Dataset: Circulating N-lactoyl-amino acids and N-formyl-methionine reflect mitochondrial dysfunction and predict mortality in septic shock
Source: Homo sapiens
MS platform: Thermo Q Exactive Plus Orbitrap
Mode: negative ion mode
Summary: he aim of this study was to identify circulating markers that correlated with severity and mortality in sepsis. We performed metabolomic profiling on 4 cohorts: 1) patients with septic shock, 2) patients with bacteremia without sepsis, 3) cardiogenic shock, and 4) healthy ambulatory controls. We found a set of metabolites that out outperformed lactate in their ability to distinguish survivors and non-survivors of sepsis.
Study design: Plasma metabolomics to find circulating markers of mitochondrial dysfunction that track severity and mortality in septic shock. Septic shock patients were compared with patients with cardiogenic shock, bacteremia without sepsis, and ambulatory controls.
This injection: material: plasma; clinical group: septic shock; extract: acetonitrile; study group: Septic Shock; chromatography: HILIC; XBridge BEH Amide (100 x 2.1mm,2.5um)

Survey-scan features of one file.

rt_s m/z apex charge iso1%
234 201.054 8.9e6 1 7
234 475.210 3.6e6 1 29
235 133.051 8.4e6 1 6
235 117.056 5.7e6 1 5
237 165.077 3.1e6 1 6
237 325.081 2.2e6 1 12
238 172.098 8.5e6 1 8
240 131.071 3.3e6 1 6
241 300.040 6.1e6 1 9
243 155.010 2.4e7 1 5
243 111.020 1.9e7 1 4
243 203.083 1.1e7 1 12
243 165.019 3.2e6 - -
243 539.250 3.1e6 1 31
243 243.018 2.5e6 1 6
243 265.073 2.3e6 1 16
243 261.008 2.2e6 1 10
243 87.045 1.8e6 - -
245 188.057 7.9e6 1 7
245 131.035 3.8e6 - -
245 541.266 2.8e6 1 28
245 349.017 1.5e6 - -
246 103.040 2.0e7 - -
246 277.074 1.6e6 - -
246 233.067 1.6e6 - -
247 92.035 4.0e8 1 0
247 190.052 2.2e7 1 4
247 164.072 2.0e7 - -
247 187.042 1.7e7 1 7
247 223.082 1.1e7 1 9
247 199.038 7.8e6 1 8
247 215.033 7.6e6 1 7
247 193.062 6.5e6 - -
247 189.056 5.7e6 - -
247 186.046 4.8e6 1 8
247 163.061 2.5e6 1 14
247 179.056 2.2e6 - -
247 192.066 2.0e6 - -
247 253.093 1.8e6 1 8
247 261.079 1.7e6 - -
247 182.066 1.7e6 - -
247 204.048 1.6e6 - -
247 196.048 1.5e6 - -
248 89.025 6.2e8 1 0
248 92.035 4.6e8 1 0
248 87.009 2.4e6 - -
248 224.022 1.5e6 - -
249 103.040 7.4e8 1 0
249 104.044 3.3e7 1 15
249 201.058 2.4e7 1 7
249 90.028 2.0e7 - -
249 204.068 1.5e7 1 6
249 158.082 1.3e7 1 7
249 200.061 5.5e6 1 9
249 203.071 4.1e6 - -
249 193.072 1.8e6 - -
249 215.054 1.7e6 - -
249 279.099 1.6e6 1 9
250 215.073 1.1e7 1 9
250 214.077 2.8e6 1 6
250 207.087 2.4e6 - -
250 229.069 1.9e6 - -
250 147.066 1.6e6 - -
250 185.043 1.6e6 - -
251 280.071 2.5e6 1 10
251 244.094 2.4e6 1 12
254 189.041 5.3e7 1 8
254 167.013 2.5e6 - -
255 130.087 2.3e7 1 6
255 116.072 5.9e6 - -
255 159.077 2.1e6 1 6
255 73.030 1.6e6 1 4
257 541.266 1.5e7 1 30
257 130.051 1.1e7 1 6
257 88.041 2.6e6 - -
257 182.049 1.5e6 - -
260 243.062 8.8e7 1 10
260 153.031 4.5e6 1 6
260 487.132 4.1e6 1 21
260 490.177 3.8e6 1 25
260 372.076 1.9e6 1 15
261 92.035 3.0e7 - -
261 183.016 2.8e7 1 5
261 427.086 1.4e6 1 16
262 218.103 4.8e6 1 10
263 244.094 2.6e6 1 11
264 119.035 4.1e7 1 4
264 149.046 3.6e7 1 5
264 158.082 4.4e6 1 7
264 261.029 2.0e6 - -
264 369.958 1.4e6 1 10
266 147.066 1.1e7 1 6
266 142.051 4.8e6 1 6
266 141.031 1.8e6 - -
267 130.087 1.5e7 1 7
268 346.089 2.8e6 1 13
269 160.062 3.2e7 1 7
269 283.069 6.1e6 1 9
269 155.057 2.3e6 1 5
270 256.060 1.9e6 1 9
270 309.100 1.4e6 1 11
272 144.067 4.4e7 1 7
272 151.061 1.9e7 1 6
272 260.024 7.1e6 - -
272 187.038 4.2e6 1 5
272 75.009 3.3e6 1 3
272 133.051 2.9e6 1 5
272 311.116 2.6e6 1 10
272 102.056 1.8e6 - -
272 211.082 1.4e6 1 8
273 116.035 5.8e6 1 4
273 130.051 2.1e6 1 7
274 148.044 2.0e6 - -
274 258.075 1.9e6 1 7
275 144.030 2.2e7 1 5
275 126.020 1.3e7 1 6
275 367.136 3.5e6 1 15
275 82.030 2.0e6 1 5
275 289.068 1.6e6 - -
276 129.019 1.6e6 1 6
277 151.007 1.1e7 1 4
277 394.029 3.7e6 1 15
277 222.098 2.3e6 1 7
277 147.066 2.3e6 1 7
277 157.025 2.2e6 1 5
277 350.039 2.1e6 1 13
277 454.050 1.7e6 1 17
277 147.030 1.6e6 1 5
277 239.025 1.4e6 1 8
279 163.061 2.7e6 1 8
280 202.109 3.7e6 1 10
281 243.062 2.5e6 1 10
283 142.087 3.0e6 1 7
286 356.099 5.2e6 1 18
286 327.066 2.2e6 1 12
286 387.054 2.0e6 1 11
287 182.032 8.6e7 1 5
287 165.005 1.2e7 1 5
287 139.026 1.0e7 1 4
287 180.067 9.7e6 - -
287 96.021 1.9e6 1 4
287 183.029 1.6e6 1 4
288 541.266 1.6e6 1 35
289 509.127 2.2e6 1 22
289 189.088 1.8e6 1 7
290 326.089 4.8e7 1 15
290 653.184 1.1e7 1 31
290 675.166 2.0e6 1 27
290 471.126 1.6e6 1 24
292 199.969 2.5e7 1 3
292 197.082 1.9e6 1 9
293 116.072 2.0e7 1 6
293 451.103 2.1e6 1 18
294 128.035 1.0e8 1 6
294 193.018 9.7e6 1 6
294 124.007 8.0e6 1 2
294 177.041 4.3e6 - -
294 210.088 1.8e6 1 8
296 158.046 2.5e6 1 6
296 105.019 2.0e6 - -
296 308.099 1.9e6 1 13
297 146.046 3.0e7 1 5
297 179.038 3.7e6 1 6
297 169.062 2.6e6 - -
297 130.051 1.6e6 - -
299 105.019 8.6e6 1 4
299 462.146 1.7e6 - -
300 141.017 8.7e6 1 5
300 287.161 2.9e6 1 12
300 261.029 1.5e6 - -
301 182.043 1.0e7 2 14
301 252.564 2.9e6 2 21
301 230.569 2.0e6 2 24
302 114.056 2.2e7 1 5
302 506.135 6.2e6 1 25
303 575.112 6.1e7 1 22
303 87.009 3.3e6 - -
304 287.052 7.6e8 1 11
304 111.020 2.8e8 1 5
304 243.062 2.5e7 1 10
304 123.048 9.5e6 - -
304 112.017 2.0e6 1 13
304 71.765 1.9e6 - -
304 294.119 1.7e6 - -
305 89.025 5.1e7 - -
305 71.014 2.1e7 1 1
305 181.072 2.0e7 1 6
305 175.072 4.2e6 1 6
305 160.025 3.9e6 - -
305 136.052 3.2e6 - -
305 124.007 2.7e6 - -
305 308.099 2.4e6 1 9
305 217.048 1.6e6 - -
305 133.051 1.6e6 - -
307 247.051 1.4e8 1 7
307 132.030 9.5e7 1 5
307 215.033 2.9e7 1 7
307 221.053 1.4e7 - -
307 114.020 1.2e7 1 5
307 543.281 7.2e6 1 30
307 177.040 6.0e6 1 8
307 165.040 5.1e6 - -
307 183.089 4.3e6 - -
307 223.050 4.2e6 - -
307 312.094 3.3e6 - -
307 162.041 3.3e6 - -
307 249.061 2.2e6 - -
307 72.993 2.1e6 - -
307 299.099 2.0e6 - -
307 319.115 1.8e6 - -
307 248.048 1.7e6 - -
307 485.167 1.5e6 - -
307 217.083 1.4e6 - -
308 149.046 1.0e8 1 6
308 196.073 5.5e6 - -
308 103.040 4.2e6 - -
308 342.123 2.9e6 1 16
308 446.203 1.9e6 - -
308 162.059 1.8e6 - -
309 197.082 1.3e7 1 12
309 202.120 4.2e6 1 8
309 163.061 3.7e6 1 6
309 348.143 1.4e6 - -
310 135.030 9.4e8 1 0
310 185.076 6.4e7 - -
310 89.025 6.3e7 1 3
310 136.033 4.2e7 - -
310 113.024 4.1e7 1 6
310 92.035 3.1e7 - -
310 101.025 2.9e7 1 4
310 119.035 2.8e7 1 5
310 143.035 1.9e7 1 7
310 118.041 1.9e7 - -
310 74.024 1.5e7 - -
310 315.093 1.3e7 1 13
310 105.038 1.3e7 - -
310 75.009 9.4e6 1 2
310 87.009 9.1e6 1 4
310 149.055 8.4e6 - -
310 222.062 6.9e6 1 9
310 321.113 6.2e6 1 6
310 85.030 5.3e6 1 7
310 184.073 4.3e6 - -
310 117.019 3.6e6 - -
310 228.082 3.4e6 - -
310 90.019 3.0e6 - -
311 179.056 1.5e8 1 7
311 245.078 9.1e7 1 10
311 161.046 3.5e7 1 6
311 239.077 2.4e7 1 9
311 167.066 1.6e7 - -
311 123.048 1.4e7 - -
311 425.142 1.2e7 1 15
311 131.035 8.8e6 - -
311 146.046 6.2e6 - -
311 155.046 5.5e6 1 7
311 431.161 5.4e6 1 14
311 365.140 4.3e6 1 6
311 359.120 4.3e6 1 12
311 95.014 3.1e6 - -
311 171.041 2.3e6 - -
311 125.024 2.2e6 - -
311 154.062 2.2e6 - -
311 459.151 2.0e6 1 25
311 439.161 1.6e6 - -
311 83.014 1.6e6 - -
311 100.031 1.5e6 - -
312 71.014 2.6e7 1 4
312 324.073 3.3e6 - -
312 173.057 3.0e6 1 9
312 367.105 2.7e6 1 15
312 221.067 2.4e6 1 9
312 373.126 2.2e6 1 11
314 297.094 1.8e7 1 10
314 117.031 1.8e7 - -
314 74.025 8.9e6 - -
314 303.114 8.2e6 - -
314 102.056 2.0e6 - -
314 199.034 1.9e6 - -
315 617.303 5.4e6 1 27
315 267.110 3.5e6 - -
315 329.088 3.1e6 - -
315 137.035 2.3e6 - -
315 256.991 2.2e6 - -
315 200.068 1.7e6 - -
316 182.032 1.2e7 1 5
316 347.085 2.5e6 1 13
316 315.042 2.1e6 - -
316 245.043 1.5e6 - -
317 167.021 2.1e8 1 5
317 335.050 7.6e7 1 9
317 573.277 1.3e7 1 27
317 303.058 3.8e6 1 10
317 357.032 3.4e6 1 11
317 165.005 3.3e6 - -
317 455.081 2.7e6 - -
317 166.013 2.6e6 - -
318 168.018 2.9e6 1 6
318 183.066 2.0e6 - -
319 529.250 2.0e7 1 25
319 165.040 1.6e7 1 6
319 252.018 7.0e6 - -
319 211.028 4.3e6 1 7
319 279.053 4.0e6 1 8
319 190.018 3.6e6 - -
319 144.030 2.2e6 - -
320 323.079 5.1e6 1 10
320 293.069 2.0e6 - -
320 329.099 2.0e6 - -
322 485.224 1.5e7 1 22
322 315.094 2.2e6 - -
323 149.046 6.0e7 1 5
323 329.109 5.3e6 1 12
323 242.109 2.0e6 2 24
323 185.082 1.7e6 - -
324 92.035 4.6e6 - -
324 83.025 1.6e6 1 4
325 89.025 8.2e6 - -
325 113.024 5.2e6 - -
325 441.198 3.3e6 1 20
325 143.035 2.1e6 - -
325 181.072 1.7e6 - -
325 156.983 1.7e6 - -
325 220.095 1.6e6 2 27
325 479.154 1.5e6 1 20
325 137.996 1.5e6 - -
326 114.980 3.3e6 - -
326 191.056 1.4e6 - -
329 156.991 4.1e8 1 5
329 352.945 4.0e7 1 9
329 254.968 2.2e7 1 6
329 450.922 1.8e7 1 11
329 139.976 7.5e6 1 3
329 548.899 6.3e6 1 12
329 310.935 5.6e6 1 8
329 408.911 4.0e6 1 11
329 142.975 2.6e6 1 6
329 646.876 2.2e6 1 14
329 397.172 2.2e6 - -
329 506.888 1.7e6 - -
330 103.040 2.3e6 - -
331 130.051 2.9e6 1 5
331 156.996 2.5e6 - -
331 228.028 1.4e6 - -
332 91.051 7.5e7 - -
332 189.028 6.2e7 1 2
332 221.064 1.2e7 - -
332 88.041 1.0e7 1 3
332 186.017 8.9e6 1 4
332 384.982 6.4e6 1 6
332 218.054 4.0e6 - -
332 482.959 3.6e6 1 7
332 287.005 3.0e6 1 4
332 156.985 3.0e6 - -
332 580.936 1.5e6 - -
333 156.986 2.1e6 - -
334 168.078 2.5e6 1 8
334 231.058 1.7e6 - -
334 212.957 1.4e6 1 5
336 114.980 3.8e6 1 3
336 141.017 3.7e6 - -
336 158.970 2.9e6 - -
336 392.880 1.4e6 1 8
337 201.124 3.7e6 1 11
337 113.024 3.5e6 1 5
337 294.903 2.1e6 1 6
337 311.099 2.1e6 1 11
337 156.999 1.8e6 - -
337 156.042 1.7e6 - -
338 137.996 2.0e6 1 6
338 119.017 1.7e6 - -
338 88.041 1.5e6 - -
338 83.025 1.5e6 - -
339 165.040 2.9e7 1 5
339 216.028 2.5e6 - -
339 173.093 2.2e6 1 6
339 103.040 2.2e6 - -
339 152.120 1.5e6 1 7
340 195.051 7.8e7 1 6
340 118.051 1.4e7 1 4
340 229.176 4.1e6 1 8
340 220.119 2.3e6 1 8
341 135.030 1.3e7 1 5
341 315.042 1.9e6 1 10
343 281.108 8.3e6 - -
343 127.051 3.8e6 - -
344 263.097 5.7e6 1 13
344 200.054 4.8e6 - -
344 113.024 4.2e6 - -
344 238.994 3.6e6 - -
344 311.099 2.6e6 - -
344 173.053 2.5e6 - -
344 119.017 1.5e6 - -
345 403.000 8.5e6 1 10
345 320.997 8.4e6 1 9
345 158.034 8.0e6 - -
345 76.032 3.3e6 - -
345 74.025 3.0e6 1 4
346 485.003 5.6e6 1 14
346 567.006 4.0e6 1 18
